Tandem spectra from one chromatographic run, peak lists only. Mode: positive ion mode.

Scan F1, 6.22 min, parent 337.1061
msms <- data.frame(mass = c(85.055, 86.100, 136.926, 154.956, 159.010, 182.886, 193.124, 197.996, 210.971, 229.029, 236.138, 240.943, 247.037, 265.029, 267.086, 284.332, 297.105, 315.022, 326.036, 335.120, 335.299, 337.103),
  abundance = c(10, 9, 11, 11, 10, 10, 9, 9, 11, 13, 10, 9, 12, 12, 11, 9, 9, 9, 9, 12, 9, 100))

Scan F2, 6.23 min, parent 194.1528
msms <- data.frame(mass = c(98.986, 107.075, 107.960, 109.959, 112.992, 125.038, 129.067, 131.002, 134.929, 135.046, 138.065, 139.010, 140.038, 145.050, 157.084, 158.030, 167.021, 170.965, 173.073, 177.095, 184.083, 194.153),
  abundance = c(8, 11, 8, 8, 5, 8, 6, 7, 7, 21, 5, 6, 5, 7, 7, 9, 9, 7, 7, 5, 8, 100))

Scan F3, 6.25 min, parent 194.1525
msms <- data.frame(mass = c(84.962, 89.065, 100.994, 109.960, 129.020, 133.095, 135.044, 137.052, 137.097, 151.048, 151.953, 152.955, 153.126, 154.964, 165.044, 168.067, 169.955, 169.993, 170.964, 187.969, 189.045, 194.155),
  abundance = c(10, 14, 9, 12, 12, 9, 30, 22, 8, 12, 12, 9, 11, 12, 16, 15, 20, 12, 11, 9, 21, 100))

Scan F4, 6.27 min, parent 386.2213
msms <- data.frame(mass = c(136.935, 146.131, 183.073, 190.164, 194.051, 201.080, 208.976, 211.138, 219.093, 227.098, 237.101, 243.101, 244.111, 255.117, 258.083, 259.066, 278.126, 279.122, 283.266, 300.132, 361.172, 363.206),
  abundance = c(11, 12, 13, 11, 11, 39, 12, 18, 36, 13, 100, 15, 11, 29, 14, 11, 21, 73, 11, 12, 33, 36))

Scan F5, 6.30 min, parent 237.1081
msms <- data.frame(mass = c(116.063, 121.103, 123.045, 125.093, 135.080, 137.929, 152.042, 154.974, 167.026, 178.120, 179.021, 180.139, 181.088, 192.107, 195.155, 209.154, 212.163, 214.091, 215.028, 218.965, 221.072, 227.109),
  abundance = c(40, 86, 44, 42, 100, 63, 42, 44, 47, 92, 86, 55, 44, 43, 43, 70, 55, 41, 55, 41, 45, 43))

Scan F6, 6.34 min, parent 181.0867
msms <- data.frame(mass = c(89.963, 100.934, 107.047, 107.088, 111.969, 115.051, 123.043, 133.981, 135.081, 135.128, 136.089, 137.098, 140.954, 141.959, 156.980, 157.976, 158.098, 159.047, 159.968, 167.030, 178.015, 181.085),
  abundance = c(4, 4, 4, 5, 4, 4, 10, 4, 83, 5, 13, 4, 4, 4, 5, 9, 5, 5, 12, 10, 4, 100))

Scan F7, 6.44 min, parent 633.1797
msms <- data.frame(mass = c(264.907, 470.112, 472.128, 517.149, 518.139, 519.090, 519.144, 526.081, 528.135, 531.151, 532.147, 544.162, 546.126, 573.165, 574.161, 590.162, 591.167, 603.176, 603.677, 604.675, 624.667, 633.177),
  abundance = c(11, 18, 24, 14, 39, 11, 10, 10, 10, 31, 14, 15, 21, 16, 22, 15, 11, 12, 19, 23, 10, 100))

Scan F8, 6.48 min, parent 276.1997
msms <- data.frame(mass = c(83.085, 85.064, 95.085, 97.065, 107.086, 121.102, 125.096, 163.150, 170.064, 171.119, 181.159, 182.164, 199.167, 259.172, 260.176, 261.175, 276.196),
  abundance = c(3, 4, 4, 4, 3, 5, 4, 22, 3, 3, 27, 4, 7, 100, 24, 7, 11))

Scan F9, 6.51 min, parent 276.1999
msms <- data.frame(mass = c(99.120, 115.075, 121.100, 129.989, 135.115, 142.024, 149.126, 174.991, 181.159, 186.984, 189.045, 198.933, 207.061, 220.047, 237.037, 250.046, 250.940, 259.122, 259.173, 260.139, 260.177, 276.202),
  abundance = c(12, 9, 7, 8, 8, 8, 8, 8, 34, 9, 8, 12, 8, 8, 10, 10, 9, 9, 100, 8, 16, 14))

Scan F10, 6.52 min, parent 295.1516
msms <- data.frame(mass = c(81.070, 101.058, 121.083, 121.102, 123.083, 132.993, 139.111, 149.128, 151.978, 163.072, 164.022, 205.112, 207.063, 213.101, 234.113, 237.011, 238.864, 252.030, 261.220, 277.209, 292.160, 295.154),
  abundance = c(9, 8, 8, 9, 9, 8, 10, 9, 9, 8, 10, 12, 8, 9, 8, 8, 10, 8, 11, 8, 8, 100))

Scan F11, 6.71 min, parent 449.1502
msms <- data.frame(mass = c(83.051, 110.955, 137.018, 163.021, 175.017, 187.022, 239.044, 242.077, 250.118, 274.884, 275.039, 283.039, 284.045, 302.815, 337.024, 339.026, 356.009, 393.085, 393.310, 394.086, 412.724, 449.149),
  abundance = c(12, 6, 4, 9, 5, 6, 9, 4, 6, 6, 4, 6, 5, 5, 73, 9, 5, 100, 6, 21, 5, 28))

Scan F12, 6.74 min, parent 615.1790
msms <- data.frame(mass = c(102.071, 161.064, 184.924, 247.936, 251.080, 355.017, 359.111, 467.108, 481.120, 482.132, 496.144, 497.153, 498.150, 501.141, 511.174, 543.144, 555.160, 556.164, 557.181, 558.170, 613.294, 615.180),
  abundance = c(3, 2, 3, 2, 3, 3, 3, 3, 4, 5, 7, 34, 9, 3, 6, 3, 3, 27, 11, 2, 2, 100))

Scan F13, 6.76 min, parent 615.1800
msms <- data.frame(mass = c(214.910, 223.068, 235.137, 262.996, 267.946, 287.951, 303.041, 361.135, 446.182, 480.971, 482.132, 483.131, 496.143, 497.148, 498.105, 498.151, 516.659, 556.160, 557.173, 559.147, 581.066, 615.177),
  abundance = c(3, 3, 3, 3, 3, 3, 3, 3, 3, 3, 9, 4, 5, 28, 3, 6, 3, 13, 5, 3, 3, 100))

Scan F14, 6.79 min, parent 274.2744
msms <- data.frame(mass = c(88.078, 131.082, 156.061, 159.120, 191.024, 192.891, 195.011, 195.142, 202.095, 207.018, 210.089, 214.063, 231.248, 232.968, 237.146, 239.045, 255.223, 255.251, 256.191, 256.257, 263.113, 274.273),
  abundance = c(13, 4, 4, 3, 3, 3, 4, 3, 3, 3, 4, 4, 3, 4, 3, 4, 4, 3, 3, 12, 3, 100))

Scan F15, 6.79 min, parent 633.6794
msms <- data.frame(mass = c(164.095, 187.090, 205.093, 229.099, 237.103, 239.118, 255.109, 271.107, 271.140, 299.141, 300.140, 301.125, 317.118, 327.132, 328.128, 427.148, 429.178, 459.120, 518.136, 591.161, 632.176, 633.678),
  abundance = c(8, 8, 10, 15, 8, 9, 25, 9, 12, 100, 13, 11, 15, 21, 9, 9, 9, 8, 11, 10, 18, 58))

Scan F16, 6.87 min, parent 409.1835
msms <- data.frame(mass = c(108.052, 151.074, 157.056, 169.066, 195.065, 207.096, 214.954, 226.051, 229.076, 262.217, 275.982, 290.963, 291.118, 295.159, 296.121, 302.119, 306.988, 316.163, 385.034, 391.000, 403.117, 409.184),
  abundance = c(7, 5, 5, 6, 6, 5, 5, 6, 4, 5, 5, 7, 5, 5, 6, 5, 6, 5, 5, 5, 5, 100))

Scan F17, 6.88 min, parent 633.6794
msms <- data.frame(mass = c(239.053, 299.134, 348.164, 443.104, 459.125, 471.200, 473.134, 480.096, 485.148, 486.104, 487.126, 499.118, 515.144, 518.140, 531.149, 532.148, 590.150, 590.173, 591.168, 630.348, 632.166, 633.684),
  abundance = c(17, 24, 15, 15, 25, 15, 19, 16, 23, 15, 21, 26, 27, 32, 32, 36, 17, 18, 26, 17, 46, 100))

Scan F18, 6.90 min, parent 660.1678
msms <- data.frame(mass = c(138.061, 235.085, 237.130, 280.065, 309.911, 424.124, 471.127, 527.122, 547.132, 547.217, 559.150, 572.165, 573.155, 575.165, 579.114, 616.165, 618.199, 632.166, 633.679, 634.176, 640.668, 660.170),
  abundance = c(19, 18, 18, 19, 20, 19, 26, 30, 20, 21, 19, 29, 31, 19, 18, 19, 32, 37, 18, 23, 29, 100))

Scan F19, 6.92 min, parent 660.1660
msms <- data.frame(mass = c(265.093, 283.108, 329.151, 360.048, 430.977, 471.123, 479.925, 485.143, 513.146, 542.153, 545.178, 572.152, 573.153, 595.057, 616.166, 621.153, 632.169, 633.184, 640.156, 641.172, 658.160, 660.161),
  abundance = c(14, 12, 12, 14, 13, 25, 12, 18, 18, 12, 14, 16, 25, 12, 13, 12, 51, 18, 12, 14, 14, 100))

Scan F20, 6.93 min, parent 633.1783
msms <- data.frame(mass = c(278.173, 431.046, 459.128, 472.131, 498.134, 514.141, 515.173, 517.132, 518.130, 531.150, 532.153, 541.130, 545.129, 559.137, 574.148, 575.163, 577.158, 590.170, 603.679, 604.175, 631.678, 633.177),
  abundance = c(14, 12, 25, 26, 16, 15, 15, 19, 21, 12, 17, 22, 12, 16, 28, 13, 13, 12, 13, 16, 16, 100))

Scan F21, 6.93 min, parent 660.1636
msms <- data.frame(mass = c(242.096, 297.195, 316.144, 392.973, 405.202, 414.094, 428.658, 465.954, 500.124, 516.093, 534.114, 543.209, 573.155, 583.985, 587.159, 614.174, 617.130, 632.171, 633.171, 634.178, 657.296, 658.164),
  abundance = c(29, 23, 28, 27, 26, 24, 24, 23, 28, 23, 25, 24, 80, 29, 27, 27, 23, 100, 60, 25, 26, 60))

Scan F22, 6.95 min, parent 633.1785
msms <- data.frame(mass = c(173.085, 205.144, 286.314, 459.129, 472.130, 473.147, 493.120, 499.116, 500.125, 502.142, 515.152, 531.143, 532.156, 557.047, 560.158, 573.159, 590.160, 591.166, 604.680, 604.953, 613.145, 633.182),
  abundance = c(13, 11, 14, 14, 14, 17, 12, 12, 13, 16, 18, 22, 22, 14, 20, 12, 14, 13, 20, 11, 12, 100))

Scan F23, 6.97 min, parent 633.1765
msms <- data.frame(mass = c(187.073, 190.103, 457.114, 485.135, 490.173, 498.149, 517.120, 518.143, 531.145, 532.141, 557.179, 559.172, 568.187, 570.032, 573.148, 590.157, 591.166, 592.662, 604.179, 616.174, 631.315, 633.173),
  abundance = c(17, 21, 17, 19, 17, 28, 18, 22, 45, 19, 18, 24, 17, 17, 22, 49, 32, 18, 32, 18, 18, 100))

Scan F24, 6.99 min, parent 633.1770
msms <- data.frame(mass = c(238.129, 459.130, 460.125, 472.143, 477.948, 487.121, 498.148, 514.135, 517.135, 531.149, 532.159, 541.127, 550.523, 573.164, 574.147, 575.168, 590.168, 592.173, 603.665, 619.183, 631.162, 633.175),
  abundance = c(15, 18, 14, 16, 16, 15, 25, 16, 24, 36, 40, 17, 14, 40, 16, 18, 32, 17, 30, 17, 15, 100))

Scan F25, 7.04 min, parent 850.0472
msms <- data.frame(mass = c(173.993, 202.130, 228.911, 236.961, 243.078, 243.160, 248.937, 299.936, 319.935, 359.943, 438.829, 513.417, 548.345, 675.978, 722.995, 739.504, 808.008, 808.091, 808.136, 809.008, 848.002, 850.051),
  abundance = c(7, 7, 6, 7, 6, 5, 5, 10, 7, 9, 6, 7, 6, 22, 7, 6, 100, 6, 6, 28, 7, 21))

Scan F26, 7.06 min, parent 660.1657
msms <- data.frame(mass = c(470.118, 471.121, 480.095, 499.120, 499.158, 501.140, 512.139, 513.132, 528.159, 530.135, 545.150, 555.133, 563.073, 571.161, 572.157, 573.155, 586.167, 614.160, 632.172, 633.178, 658.156, 660.169),
  abundance = c(14, 12, 10, 16, 11, 9, 11, 8, 12, 10, 10, 9, 9, 9, 17, 22, 10, 24, 53, 19, 14, 100))

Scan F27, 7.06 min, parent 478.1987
msms <- data.frame(mass = c(75.928, 95.089, 109.094, 135.009, 211.074, 238.111, 283.020, 286.110, 287.146, 291.125, 298.133, 334.023, 343.128, 344.151, 345.150, 345.226, 368.066, 377.081, 450.222, 453.882, 460.193, 478.195),
  abundance = c(18, 15, 16, 14, 16, 16, 14, 14, 17, 18, 14, 15, 18, 19, 15, 45, 16, 17, 18, 14, 19, 100))

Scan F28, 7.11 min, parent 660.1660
msms <- data.frame(mass = c(165.066, 471.123, 473.133, 499.156, 501.132, 513.133, 514.142, 525.138, 526.139, 527.157, 530.138, 531.151, 557.157, 558.134, 572.148, 573.152, 574.162, 614.151, 632.171, 633.173, 658.174, 660.163),
  abundance = c(16, 17, 12, 17, 10, 17, 15, 14, 22, 14, 17, 12, 14, 18, 34, 32, 18, 10, 67, 19, 13, 100))

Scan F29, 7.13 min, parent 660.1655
msms <- data.frame(mass = c(471.113, 472.132, 485.144, 499.117, 499.147, 511.140, 513.142, 515.146, 528.152, 530.151, 570.155, 571.152, 572.140, 573.158, 574.149, 586.175, 590.159, 614.161, 632.175, 633.176, 658.192, 660.169),
  abundance = c(17, 27, 13, 23, 11, 16, 14, 16, 15, 15, 13, 13, 34, 33, 20, 12, 14, 21, 80, 48, 13, 100))

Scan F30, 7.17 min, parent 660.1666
msms <- data.frame(mass = c(456.107, 469.113, 472.130, 499.122, 511.121, 513.126, 514.144, 515.137, 530.144, 531.156, 545.162, 555.144, 559.146, 572.148, 573.167, 590.171, 614.156, 615.161, 632.176, 633.170, 658.172, 660.164),
  abundance = c(10, 9, 10, 13, 10, 10, 19, 12, 12, 10, 15, 11, 10, 10, 34, 11, 14, 9, 58, 27, 15, 100))

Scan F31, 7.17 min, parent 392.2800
msms <- data.frame(mass = c(84.961, 135.092, 145.064, 150.020, 159.114, 174.968, 196.858, 254.039, 260.110, 269.106, 271.012, 274.970, 305.151, 305.940, 331.141, 332.212, 341.154, 343.263, 357.152, 366.337, 390.200, 390.272),
  abundance = c(80, 70, 70, 93, 70, 87, 72, 74, 68, 72, 76, 67, 85, 93, 85, 78, 83, 70, 89, 74, 100, 89))

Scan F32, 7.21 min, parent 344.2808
msms <- data.frame(mass = c(78.961, 85.029, 138.131, 155.067, 180.002, 191.107, 192.882, 192.969, 201.183, 204.935, 219.040, 220.008, 225.221, 257.992, 271.117, 279.131, 285.217, 307.184, 309.061, 313.197, 324.151, 344.279),
  abundance = c(11, 52, 8, 8, 9, 9, 8, 11, 7, 8, 8, 9, 15, 13, 8, 9, 8, 7, 10, 8, 10, 100))

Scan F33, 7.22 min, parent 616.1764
msms <- data.frame(mass = c(274.931, 393.968, 469.101, 481.108, 482.117, 483.128, 484.131, 496.155, 497.141, 498.150, 499.150, 500.161, 555.160, 556.168, 557.162, 558.163, 559.167, 614.180, 616.177),
  abundance = c(1, 1, 1, 2, 2, 3, 2, 1, 13, 30, 10, 2, 3, 1, 30, 11, 2, 5, 100))

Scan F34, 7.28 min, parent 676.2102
msms <- data.frame(mass = c(469.104, 483.128, 484.140, 496.157, 497.136, 498.148, 499.154, 557.163, 558.164, 559.167, 594.169, 614.182, 616.177, 617.180, 618.181, 632.169, 632.195, 633.174, 634.202, 656.162, 657.176, 674.130),
  abundance = c(4, 6, 4, 5, 8, 43, 12, 49, 22, 4, 4, 5, 100, 55, 8, 4, 4, 4, 4, 9, 5, 7))

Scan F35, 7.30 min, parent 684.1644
msms <- data.frame(mass = c(144.077, 414.192, 418.078, 498.156, 501.146, 508.091, 521.139, 522.150, 557.170, 580.559, 592.193, 593.153, 593.995, 594.166, 612.181, 628.149, 635.153, 656.170, 656.663, 657.170, 658.175, 670.600),
  abundance = c(7, 6, 7, 8, 6, 6, 13, 13, 7, 8, 7, 6, 7, 8, 6, 5, 7, 100, 6, 39, 18, 6))

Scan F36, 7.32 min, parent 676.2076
msms <- data.frame(mass = c(133.084, 185.917, 433.475, 483.125, 484.128, 497.143, 498.146, 499.152, 555.166, 557.162, 558.165, 559.164, 614.164, 614.189, 616.180, 617.182, 618.178, 619.170, 633.174, 634.180, 656.172, 674.140),
  abundance = c(6, 4, 4, 9, 6, 17, 45, 23, 5, 59, 24, 6, 7, 7, 100, 42, 29, 4, 9, 12, 8, 8))

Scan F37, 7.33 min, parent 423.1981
msms <- data.frame(mass = c(181.167, 207.944, 210.961, 223.095, 227.933, 239.947, 250.023, 255.857, 284.138, 319.145, 322.942, 326.056, 333.135, 338.990, 339.142, 350.120, 359.926, 371.111, 383.110, 401.005, 421.200, 423.198),
  abundance = c(11, 13, 14, 11, 12, 15, 19, 12, 15, 10, 12, 11, 16, 10, 10, 12, 12, 13, 14, 13, 13, 100))

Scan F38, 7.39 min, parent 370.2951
msms <- data.frame(mass = c(80.953, 87.043, 101.060, 125.096, 129.055, 147.061, 179.069, 191.181, 194.891, 211.063, 211.117, 228.981, 235.845, 250.258, 254.254, 281.109, 305.164, 305.892, 306.966, 309.955, 346.072, 370.295),
  abundance = c(9, 9, 14, 11, 11, 8, 19, 9, 9, 9, 13, 9, 9, 10, 8, 9, 9, 9, 10, 9, 11, 100))

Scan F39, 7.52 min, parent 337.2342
msms <- data.frame(mass = c(84.962, 93.073, 107.088, 139.034, 149.012, 162.987, 164.152, 193.085, 212.088, 219.014, 220.904, 226.898, 234.836, 248.880, 249.151, 258.157, 297.095, 305.987, 333.886, 334.126, 335.218, 337.238),
  abundance = c(8, 10, 8, 10, 14, 12, 7, 7, 10, 8, 8, 8, 8, 10, 9, 10, 9, 12, 8, 9, 26, 100))

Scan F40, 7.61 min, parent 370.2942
msms <- data.frame(mass = c(82.949, 85.030, 101.065, 123.114, 129.055, 129.077, 144.101, 153.020, 201.080, 229.922, 263.165, 265.134, 269.257, 270.179, 287.039, 323.144, 328.986, 331.158, 341.124, 349.011, 362.374, 370.294),
  abundance = c(5, 20, 6, 16, 16, 6, 10, 7, 6, 6, 6, 6, 6, 6, 7, 7, 8, 7, 9, 7, 8, 100))

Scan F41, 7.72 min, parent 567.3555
msms <- data.frame(mass = c(81.073, 86.096, 133.083, 135.114, 155.010, 184.075, 219.065, 219.121, 233.067, 238.154, 274.895, 311.188, 354.834, 371.130, 377.266, 383.084, 393.289, 414.164, 422.076, 473.086, 476.165, 567.363),
  abundance = c(5, 11, 11, 4, 4, 100, 5, 6, 5, 5, 4, 4, 6, 5, 6, 5, 5, 6, 6, 8, 5, 20))

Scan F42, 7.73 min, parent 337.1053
msms <- data.frame(mass = c(98.976, 135.123, 153.058, 165.999, 175.025, 197.152, 202.013, 209.081, 212.926, 223.019, 235.064, 239.049, 249.157, 253.071, 260.140, 261.077, 266.180, 274.973, 283.883, 294.688, 319.197, 337.106),
  abundance = c(5, 8, 6, 4, 5, 4, 4, 5, 6, 6, 7, 4, 4, 6, 5, 4, 4, 5, 4, 6, 4, 100))

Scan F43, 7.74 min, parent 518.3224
msms <- data.frame(mass = c(86.098, 104.108, 124.999, 137.097, 143.009, 184.075, 185.075, 258.109, 292.006, 311.261, 335.253, 444.092, 479.218, 500.316, 516.318, 518.322),
  abundance = c(13, 28, 9, 3, 3, 100, 4, 5, 4, 8, 5, 3, 6, 6, 5, 90))

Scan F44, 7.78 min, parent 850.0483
msms <- data.frame(mass = c(104.110, 125.006, 184.072, 215.060, 230.058, 245.937, 246.922, 381.071, 437.198, 438.199, 451.945, 481.259, 505.231, 560.291, 605.598, 675.974, 676.989, 767.871, 796.131, 807.999, 808.997, 848.499),
  abundance = c(13, 8, 9, 6, 8, 9, 7, 6, 16, 11, 6, 6, 11, 7, 7, 11, 6, 7, 6, 100, 29, 7))

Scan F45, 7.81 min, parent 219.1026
msms <- data.frame(mass = c(117.073, 123.047, 141.998, 145.052, 145.100, 160.029, 173.095, 174.100, 176.952, 184.993, 194.981, 200.075, 201.091, 202.094, 203.139),
  abundance = c(7, 9, 5, 7, 12, 9, 87, 10, 7, 9, 7, 8, 100, 6, 15))

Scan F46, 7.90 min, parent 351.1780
msms <- data.frame(mass = c(85.103, 118.921, 129.073, 161.132, 165.131, 170.197, 172.947, 203.937, 249.935, 273.177, 275.078, 285.048, 305.058, 310.954, 321.124, 327.751, 330.096, 333.132, 336.891, 349.191, 349.275, 351.175),
  abundance = c(14, 5, 6, 6, 6, 5, 5, 5, 4, 5, 5, 6, 6, 7, 7, 8, 6, 5, 7, 7, 6, 100))

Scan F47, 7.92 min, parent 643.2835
msms <- data.frame(mass = c(101.062, 122.060, 152.071, 157.110, 181.120, 184.075, 203.052, 206.973, 251.007, 283.015, 335.050, 362.267, 374.139, 385.290, 386.194, 397.213, 473.213, 536.157, 560.278, 640.362, 640.453, 643.282),
  abundance = c(17, 25, 14, 21, 16, 14, 15, 14, 14, 77, 13, 16, 14, 14, 15, 13, 13, 15, 13, 14, 19, 100))

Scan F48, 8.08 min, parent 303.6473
msms <- data.frame(mass = c(86.098, 93.072, 104.109, 112.995, 117.075, 118.918, 125.001, 140.073, 151.040, 155.183, 181.028, 184.074, 185.082, 187.115, 193.039, 219.121, 240.102, 241.105, 259.107, 284.298, 295.122, 302.140),
  abundance = c(49, 12, 56, 40, 16, 17, 16, 17, 16, 13, 21, 53, 12, 16, 22, 12, 100, 12, 16, 30, 14, 16))

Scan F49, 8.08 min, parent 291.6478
msms <- data.frame(mass = c(81.066, 83.010, 109.102, 112.990, 113.046, 118.922, 124.999, 126.970, 136.934, 154.938, 181.027, 198.977, 207.988, 216.971, 218.977, 240.100, 245.985, 248.996, 249.183, 269.122, 279.072, 284.134),
  abundance = c(24, 25, 21, 28, 30, 43, 100, 23, 59, 26, 33, 28, 21, 21, 22, 68, 27, 29, 31, 26, 26, 22))

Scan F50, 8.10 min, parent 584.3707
msms <- data.frame(mass = c(86.098, 104.108, 105.114, 125.001, 166.062, 177.106, 181.028, 184.072, 185.081, 211.096, 253.815, 277.992, 285.166, 293.951, 366.198, 384.465, 407.286, 411.655, 497.199, 498.199, 517.117, 584.370),
  abundance = c(7, 85, 7, 4, 6, 4, 3, 31, 5, 3, 4, 3, 4, 3, 5, 3, 4, 4, 8, 5, 4, 100))

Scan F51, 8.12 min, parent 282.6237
msms <- data.frame(mass = c(104.105, 118.923, 122.110, 136.932, 138.937, 139.030, 143.085, 147.079, 154.944, 171.038, 184.074, 192.956, 205.195, 214.065, 221.146, 228.981, 238.972, 243.136, 243.236, 247.000, 261.149, 264.083),
  abundance = c(6, 12, 7, 43, 10, 7, 6, 7, 41, 6, 18, 18, 6, 6, 9, 23, 7, 100, 6, 7, 13, 6))

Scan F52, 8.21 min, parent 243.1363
msms <- data.frame(mass = c(82.029, 83.021, 92.942, 115.960, 126.970, 131.997, 136.055, 163.969, 164.952, 165.996, 202.086, 202.961, 215.027, 221.056, 221.982, 225.151, 237.057, 239.057, 243.137),
  abundance = c(2, 3, 2, 2, 2, 3, 2, 2, 1, 2, 2, 1, 2, 1, 2, 2, 2, 1, 100))

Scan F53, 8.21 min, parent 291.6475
msms <- data.frame(mass = c(83.087, 91.056, 105.112, 112.992, 127.000, 154.945, 158.039, 162.946, 171.031, 180.956, 184.075, 192.955, 198.972, 211.201, 212.068, 216.977, 240.098, 244.028, 255.135, 257.128, 262.108, 283.142),
  abundance = c(19, 18, 19, 25, 23, 20, 30, 35, 25, 38, 100, 38, 21, 18, 20, 20, 36, 21, 25, 22, 23, 32))

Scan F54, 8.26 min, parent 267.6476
msms <- data.frame(mass = c(86.098, 104.107, 112.992, 118.921, 125.001, 135.921, 136.931, 154.943, 158.042, 162.946, 166.063, 180.959, 181.027, 184.075, 192.956, 209.158, 216.979, 221.135, 221.851, 222.027, 240.099, 241.106),
  abundance = c(27, 11, 11, 22, 37, 8, 12, 10, 5, 12, 13, 17, 17, 81, 6, 7, 8, 5, 5, 6, 100, 14))

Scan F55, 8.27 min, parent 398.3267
msms <- data.frame(mass = c(85.030, 85.100, 86.033, 88.077, 97.068, 103.040, 111.120, 123.115, 144.106, 149.135, 184.069, 219.214, 240.102, 339.251, 353.700, 379.315, 398.326),
  abundance = c(40, 1, 2, 1, 2, 2, 2, 1, 1, 3, 2, 3, 2, 5, 1, 1, 100))

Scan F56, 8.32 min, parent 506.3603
msms <- data.frame(mass = c(104.108, 124.088, 125.001, 163.036, 172.958, 184.074, 186.076, 192.956, 214.148, 254.849, 279.194, 322.179, 355.339, 363.281, 366.235, 385.886, 405.265, 468.106, 487.274, 503.142, 503.303, 506.359),
  abundance = c(51, 5, 29, 6, 6, 73, 5, 7, 5, 6, 6, 6, 5, 6, 5, 5, 5, 5, 6, 9, 5, 100))

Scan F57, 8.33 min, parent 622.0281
msms <- data.frame(mass = c(186.964, 228.907, 229.922, 245.936, 254.925, 267.941, 269.939, 287.947, 289.945, 290.926, 309.950, 329.956, 331.951, 352.944, 363.290, 393.968, 413.974, 475.998, 477.990, 540.005, 558.012, 622.028),
  abundance = c(2, 2, 2, 4, 2, 2, 2, 2, 3, 3, 2, 2, 2, 2, 12, 3, 2, 3, 3, 9, 3, 100))

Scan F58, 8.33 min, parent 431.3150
msms <- data.frame(mass = c(93.074, 97.066, 107.048, 136.931, 145.103, 149.099, 149.132, 173.132, 175.113, 177.130, 183.117, 215.145, 237.185, 251.176, 367.299, 368.305, 395.294, 396.292, 397.294, 413.303, 414.308, 431.315),
  abundance = c(4, 13, 4, 5, 6, 6, 4, 5, 10, 18, 5, 5, 4, 5, 18, 5, 33, 11, 4, 29, 11, 100))

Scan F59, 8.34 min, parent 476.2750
msms <- data.frame(mass = c(97.100, 104.105, 120.968, 136.933, 195.003, 216.899, 269.094, 313.279, 314.284, 324.080, 337.282, 353.278, 364.970, 373.656, 415.225, 416.227, 433.233, 434.235, 436.241, 449.194, 467.210, 476.274),
  abundance = c(3, 5, 9, 8, 11, 5, 3, 14, 5, 4, 6, 4, 5, 4, 14, 8, 76, 27, 3, 6, 4, 100))

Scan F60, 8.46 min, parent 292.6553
msms <- data.frame(mass = c(88.040, 104.109, 112.992, 119.084, 131.002, 149.132, 173.131, 181.027, 184.072, 185.078, 186.105, 210.967, 224.110, 233.044, 240.099, 241.100, 246.985, 254.994, 256.136, 276.031, 283.155, 284.152),
  abundance = c(18, 66, 42, 16, 46, 17, 19, 18, 100, 23, 18, 24, 24, 21, 38, 16, 20, 18, 18, 19, 26, 25))

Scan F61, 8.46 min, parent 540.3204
msms <- data.frame(mass = c(86.098, 95.087, 104.107, 124.997, 146.983, 155.012, 162.944, 180.960, 181.027, 184.075, 236.985, 240.101, 339.285, 345.204, 478.333, 479.331, 480.346, 485.264, 507.512, 510.002, 528.349, 540.319),
  abundance = c(26, 18, 100, 16, 72, 9, 10, 15, 11, 95, 10, 17, 41, 10, 16, 11, 11, 49, 14, 13, 10, 90))

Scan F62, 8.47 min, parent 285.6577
msms <- data.frame(mass = c(104.109, 112.992, 127.111, 136.931, 139.076, 154.941, 162.947, 167.048, 168.863, 184.083, 190.054, 192.955, 210.964, 211.040, 230.993, 240.099, 243.133, 252.154, 255.126, 276.061, 276.867, 280.085),
  abundance = c(41, 100, 27, 32, 22, 23, 52, 28, 21, 37, 32, 38, 23, 35, 23, 68, 82, 22, 23, 24, 26, 24))

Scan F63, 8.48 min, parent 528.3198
msms <- data.frame(mass = c(83.087, 104.109, 162.950, 180.956, 184.075, 185.077, 186.080, 187.084, 210.967, 240.101, 301.122, 387.294, 444.942, 498.782, 518.310, 522.357, 523.209, 523.855, 524.362, 525.368, 526.382, 528.321),
  abundance = c(8, 35, 16, 11, 68, 42, 11, 17, 7, 17, 8, 10, 7, 11, 12, 8, 8, 8, 7, 23, 10, 100))

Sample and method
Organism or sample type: Mus musculus
Instrument: maXis 4G
Preparation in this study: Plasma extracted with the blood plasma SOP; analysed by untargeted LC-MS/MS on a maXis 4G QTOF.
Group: germ-free mouse
Data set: Nobel twin study blood plasma
